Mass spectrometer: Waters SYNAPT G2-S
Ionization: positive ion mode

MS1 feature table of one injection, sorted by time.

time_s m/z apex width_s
635 720.4753 3.4e3 70
635 768.4959 3.3e3 38
635 821.5218 3.3e3 29
635 833.5417 3.2e3 24
635 820.5177 3.2e3 50
635 764.6874 2.8e3 17
635 838.5519 2.7e3 104
635 794.0989 2.6e3 54
635 754.6843 2.6e3 29
635 762.6873 2.6e3 29
635 725.6636 2.5e3 29
635 759.7024 2.5e3 46
635 797.2910 2.4e3 53
635 817.0307 2.4e3 43
635 748.8810 2.3e3 45
635 735.2967 2.1e3 49
639 725.4652 4.6e3 34
639 724.4679 4.2e3 55
639 718.4669 3.9e3 70
639 740.4777 3.7e3 38
639 699.4480 3.6e3 58
639 838.5385 3.4e3 25
639 737.4802 3.4e3 38
639 826.5143 3.4e3 38
639 736.2849 3.2e3 75
639 817.5174 3.2e3 53
639 687.4373 3.1e3 50
639 665.4138 2.8e3 63
639 788.5203 2.6e3 33
639 784.0075 2.6e3 29
639 763.6857 2.4e3 21
639 796.5849 2.3e3 17
639 733.9694 2.2e3 38
639 816.3245 2.2e3 33
639 758.6807 2.2e3 29
644 708.4472 4.0e3 75
644 750.4858 3.8e3 29
644 768.4842 3.7e3 29
644 706.4421 3.5e3 50
644 769.4824 3.4e3 42
644 800.5119 3.3e3 49
644 712.4586 3.1e3 41
644 841.5561 3.0e3 34
644 744.4790 3.0e3 29
644 765.5010 2.9e3 58
644 746.0768 2.7e3 46
644 745.2986 2.5e3 37
644 746.4918 2.2e3 38
644 829.5383 2.1e3 41
644 778.6923 2.0e3 34
647 834.5987 2.9e4 33
647 796.5072 4.3e3 46
647 700.4455 4.0e3 46
647 825.5242 3.8e3 37
647 813.5305 3.6e3 61
647 775.3007 3.2e3 45
647 674.4232 3.1e3 53
647 748.9816 2.9e3 96
647 677.4226 2.7e3 62
647 749.0794 2.5e3 46
647 846.5519 2.2e3 25
647 714.4453 2.1e3 21
647 765.3070 2.0e3 45
652 831.5564 2.6e3 41
652 795.9076 2.0e3 29
656 691.4341 3.1e3 36
656 757.8818 2.4e3 29
656 698.4490 2.4e3 41
656 786.5106 2.2e3 25
656 773.9998 2.1e3 25
660 814.5178 4.0e3 71
660 779.5037 3.3e3 20
660 752.4829 3.2e3 49
660 664.4225 3.1e3 34
660 793.5020 3.1e3 37
660 681.4353 3.0e3 49
660 756.4901 2.9e3 32
660 694.4321 2.8e3 58
660 776.4961 2.6e3 63
660 769.3019 2.6e3 34
660 787.6998 2.5e3 33
660 757.6836 2.5e3 37
660 789.0016 2.5e3 29
660 692.4516 2.4e3 66
660 656.4153 2.3e3 46
660 747.8902 2.0e3 33
664 735.4563 3.8e3 42
664 773.4865 3.0e3 44
664 775.4884 2.7e3 29
664 761.8783 2.5e3 41
664 731.4667 2.5e3 58
664 733.4758 2.5e3 41
664 678.4368 2.3e3 37
664 716.4542 2.3e3 87
664 781.2966 2.2e3 24
664 799.4978 2.2e3 65
664 659.4149 2.1e3 20
664 839.5448 2.1e3 29
668 765.4752 3.1e3 53
668 723.4620 3.0e3 50
